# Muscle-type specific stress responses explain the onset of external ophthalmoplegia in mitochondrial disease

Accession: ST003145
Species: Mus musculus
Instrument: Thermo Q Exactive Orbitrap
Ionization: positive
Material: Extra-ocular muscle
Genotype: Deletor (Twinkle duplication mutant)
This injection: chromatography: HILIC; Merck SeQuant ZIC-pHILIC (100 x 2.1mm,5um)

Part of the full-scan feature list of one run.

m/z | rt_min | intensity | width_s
328.853 | 12.79 | 1.0e5 | 22
200.041 | 12.83 | 2.3e5 | 60
151.097 | 12.83 | 1.6e5 | 8
376.858 | 12.83 | 9.4e4 | 14
332.869 | 12.85 | 3.4e5 | 31
354.876 | 12.85 | 1.7e5 | 27
460.840 | 12.85 | 1.0e5 | 25
105.042 | 12.87 | 1.6e6 | 33
128.963 | 12.87 | 1.2e5 | 23
266.897 | 12.89 | 1.2e6 | 32
242.642 | 12.89 | 5.3e5 | 12
235.921 | 12.89 | 2.9e5 | 31
58.065 | 12.89 | 2.5e5 | 12
416.877 | 12.89 | 2.0e5 | 31
562.859 | 12.89 | 1.4e5 | 31
310.887 | 12.89 | 1.2e5 | 25
173.078 | 12.89 | 1.2e5 | 36
402.882 | 12.91 | 8.4e5 | 29
270.894 | 12.91 | 3.6e5 | 32
215.125 | 12.91 | 2.1e5 | 46
500.859 | 12.91 | 1.8e5 | 31
527.886 | 12.91 | 1.2e5 | 23
168.940 | 12.91 | 1.1e5 | 18
478.877 | 12.91 | 9.7e4 | 29
398.840 | 12.91 | 9.2e4 | 22
342.886 | 12.91 | 8.7e4 | 26
59.061 | 12.93 | 1.3e6 | 18
128.915 | 12.93 | 1.2e5 | 16
119.083 | 12.93 | 9.0e4 | 25
226.936 | 12.95 | 1.4e5 | 39
716.828 | 12.95 | 1.3e5 | 16
157.083 | 12.95 | 1.0e5 | 39
252.946 | 12.95 | 9.3e4 | 22
208.939 | 12.97 | 6.9e5 | 33
130.958 | 12.97 | 4.8e5 | 38
276.914 | 12.97 | 1.7e5 | 29
209.973 | 12.97 | 1.5e5 | 29
438.859 | 12.97 | 1.5e5 | 25
170.950 | 12.97 | 1.4e5 | 36
184.181 | 12.97 | 1.4e5 | 197
96.957 | 12.97 | 9.1e4 | 68
424.864 | 12.99 | 3.5e5 | 27
275.914 | 12.99 | 2.4e5 | 33
58.065 | 12.99 | 2.3e5 | 7
292.908 | 12.99 | 1.5e5 | 33
570.847 | 12.99 | 1.4e5 | 31
273.167 | 12.99 | 1.2e5 | 41
486.838 | 12.99 | 1.1e5 | 20
274.927 | 12.99 | 9.3e4 | 16
236.922 | 13.01 | 1.6e5 | 27
105.042 | 13.03 | 1.8e6 | 8
252.928 | 13.03 | 1.7e6 | 33
380.900 | 13.03 | 1.5e6 | 31
59.061 | 13.03 | 1.3e6 | 5
203.956 | 13.03 | 1.9e5 | 56
212.936 | 13.05 | 1.9e6 | 34
526.883 | 13.05 | 1.0e6 | 29
486.865 | 13.05 | 4.2e5 | 27
442.901 | 13.05 | 3.6e5 | 31
202.922 | 13.05 | 3.5e5 | 46
144.982 | 13.05 | 2.7e5 | 156
632.847 | 13.05 | 2.6e5 | 27
190.954 | 13.05 | 2.1e5 | 32
308.886 | 13.05 | 1.5e5 | 29
778.828 | 13.05 | 1.2e5 | 19
304.162 | 13.05 | 1.1e5 | 14
522.841 | 13.05 | 9.7e4 | 28
274.936 | 13.07 | 1.4e6 | 35
358.918 | 13.07 | 7.9e5 | 34
380.874 | 13.07 | 7.9e5 | 29
464.883 | 13.07 | 6.4e5 | 29
548.865 | 13.07 | 5.0e5 | 29
104.008 | 13.07 | 4.3e5 | 43
610.865 | 13.07 | 3.5e5 | 29
358.892 | 13.07 | 3.0e5 | 29
446.846 | 13.07 | 2.7e5 | 28
62.984 | 13.07 | 1.2e5 | 15
314.903 | 13.07 | 1.2e5 | 26
508.846 | 13.07 | 1.0e5 | 22
104.071 | 13.09 | 1.2e6 | 26
147.998 | 13.09 | 7.0e5 | 43
168.939 | 13.09 | 1.4e5 | 27
240.033 | 13.09 | 1.2e5 | 35
230.964 | 13.09 | 1.1e5 | 32
106.046 | 13.09 | 9.4e4 | 43
208.982 | 13.09 | 9.2e4 | 28
169.949 | 13.11 | 2.3e5 | 26
212.212 | 13.11 | 1.9e5 | 144
217.107 | 13.11 | 1.8e5 | 13
169.980 | 13.11 | 1.4e5 | 33
128.992 | 13.11 | 1.3e5 | 16
102.128 | 13.11 | 1.2e5 | 38
120.972 | 13.11 | 1.2e5 | 39
82.053 | 13.13 | 7.6e5 | 49
61.040 | 13.13 | 5.3e5 | 67
59.061 | 13.15 | 1.3e6 | 11
268.893 | 13.15 | 2.7e5 | 41
694.848 | 13.15 | 2.0e5 | 26
118.082 | 13.15 | 1.3e5 | 21
360.012 | 13.19 | 1.2e5 | 12
